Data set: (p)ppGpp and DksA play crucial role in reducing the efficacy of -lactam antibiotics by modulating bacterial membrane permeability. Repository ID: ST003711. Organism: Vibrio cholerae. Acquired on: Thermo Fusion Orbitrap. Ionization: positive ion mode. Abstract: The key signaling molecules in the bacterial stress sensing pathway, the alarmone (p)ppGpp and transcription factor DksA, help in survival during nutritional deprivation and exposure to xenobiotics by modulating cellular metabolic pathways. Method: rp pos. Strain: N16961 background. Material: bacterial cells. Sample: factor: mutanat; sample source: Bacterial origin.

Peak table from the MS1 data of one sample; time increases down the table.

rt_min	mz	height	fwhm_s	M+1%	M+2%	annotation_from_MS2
4.03	880.1898	5.5e4	12	34	10
4.06	268.1041	3.1e5	7	-	-	2'-Deoxyguanosine, C10H13N5O4 [M+H]+
4.09	137.0459	4.3e5	7	-	-
4.09	275.0751	2.3e5	5	-	-
4.15	664.2311	4.9e4	7	-	-
4.21	263.0697	5.5e5	7	10	-	C9H15N2O5S+
4.21	290.1711	7.0e4	11	-	-
4.24	356.1201	1.0e5	27	13	-	C13H18N5O7+
4.30	285.0831	8.3e5	5	-	-
4.30	307.0650	3.6e5	5	-	-
4.30	153.0408	2.4e5	5	-	-
4.33	808.3570	1.3e5	7	-	-
4.35	597.6782	6.0e5	7	48	-
4.35	608.6694	1.7e5	7	56	-
4.35	404.6823	1.2e5	7	-	-
4.35	619.6605	7.0e4	5	50	-
4.35	616.6517	4.8e4	9	64	-
4.38	573.1905	1.9e6	5	24	-	C22H34N2NaO14+
4.38	437.1766	8.9e4	5	-	-	C17H29N2O11+
4.38	186.0760	6.2e4	7	-	-
4.41	276.1079	2.1e6	7	13	1	C11H18NO7+
4.41	298.0898	1.2e6	7	13	-	C11H17NNaO7+
4.41	737.3197	1.0e5	7	31	-
4.41	314.0636	7.1e4	7	-	-
4.41	360.0602	6.6e4	7	-	-
4.41	321.1656	6.5e4	7	-	-	C13H25N2O7+
4.50	384.7343	6.1e4	5	-	-
4.53	166.0863	5.0e6	7	10	-	C9H12NO2+
4.53	120.0810	7.5e5	7	-	-	C8H10N+
4.53	265.0795	7.2e4	5	-	-
4.56	298.1146	1.6e5	7	-	-
4.56	381.6382	7.8e4	7	27	-
4.59	808.3570	3.2e5	7	35	10
4.59	404.6823	2.3e5	7	36	-
4.59	288.1918	1.9e5	5	14	-	C13H26N3O4+
4.59	367.6407	9.3e4	7	30	-
4.62	525.1828	3.1e5	7	25	-
4.62	463.2399	8.8e4	5	-	-
4.62	547.1647	7.8e4	5	-	-
4.65	318.2024	6.6e4	7	-	-	C14H28N3O5+
